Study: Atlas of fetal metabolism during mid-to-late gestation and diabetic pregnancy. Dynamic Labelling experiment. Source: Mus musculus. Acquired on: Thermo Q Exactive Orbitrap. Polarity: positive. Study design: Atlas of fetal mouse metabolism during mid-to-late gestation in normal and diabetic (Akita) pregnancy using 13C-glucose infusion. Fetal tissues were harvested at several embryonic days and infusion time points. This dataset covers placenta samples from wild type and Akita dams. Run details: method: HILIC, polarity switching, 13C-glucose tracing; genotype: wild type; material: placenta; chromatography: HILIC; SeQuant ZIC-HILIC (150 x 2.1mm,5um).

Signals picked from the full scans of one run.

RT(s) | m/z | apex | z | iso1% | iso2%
550 | 450.1264 | 1.1e4 | - | - | -
550 | 121.9662 | 1.0e4 | - | - | -
550 | 423.8988 | 9.3e3 | - | - | -
550 | 127.0865 | 8.0e3 | - | - | -
550 | 101.0713 | 5.8e3 | - | - | -
554 | 109.0286 | 1.0e5 | - | - | -
554 | 447.0664 | 8.3e4 | 1 | 12 | -
554 | 175.0823 | 6.8e4 | - | - | -
554 | 346.0402 | 4.2e4 | - | - | -
554 | 271.0682 | 2.4e4 | - | - | -
554 | 148.0965 | 2.0e4 | - | - | -
554 | 584.1351 | 1.8e4 | - | - | -
554 | 389.1307 | 1.5e4 | - | - | -
554 | 305.0000 | 1.2e4 | - | - | -
554 | 205.0816 | 1.2e4 | - | - | -
554 | 207.0049 | 1.2e4 | - | - | -
554 | 784.1551 | 1.1e4 | - | - | -
554 | 405.1981 | 1.1e4 | - | - | -
554 | 262.9063 | 1.0e4 | - | - | -
554 | 182.0841 | 9.5e3 | - | - | -
554 | 286.0280 | 9.3e3 | - | - | -
554 | 127.0753 | 8.9e3 | - | - | -
554 | 298.9921 | 8.5e3 | - | - | -
554 | 612.1782 | 7.7e3 | - | - | -
554 | 282.0998 | 6.8e3 | - | - | -
557 | 313.0286 | 8.6e4 | 1 | 10 | -
557 | 562.1535 | 7.2e4 | 1 | 21 | -
557 | 631.1477 | 6.6e4 | 1 | 22 | -
557 | 482.1963 | 1.9e4 | - | - | -
557 | 638.3284 | 1.9e4 | - | - | -
557 | 653.1288 | 1.7e4 | - | - | -
557 | 289.0381 | 1.3e4 | - | - | -
557 | 348.1391 | 1.3e4 | - | - | -
557 | 437.1325 | 1.1e4 | - | - | -
557 | 300.8909 | 1.1e4 | - | - | -
557 | 198.9432 | 9.9e3 | - | - | -
557 | 290.0863 | 9.9e3 | - | - | -
557 | 330.0786 | 7.9e3 | - | - | -
557 | 139.0752 | 7.2e3 | - | - | -
560 | 310.1125 | 5.1e4 | - | - | -
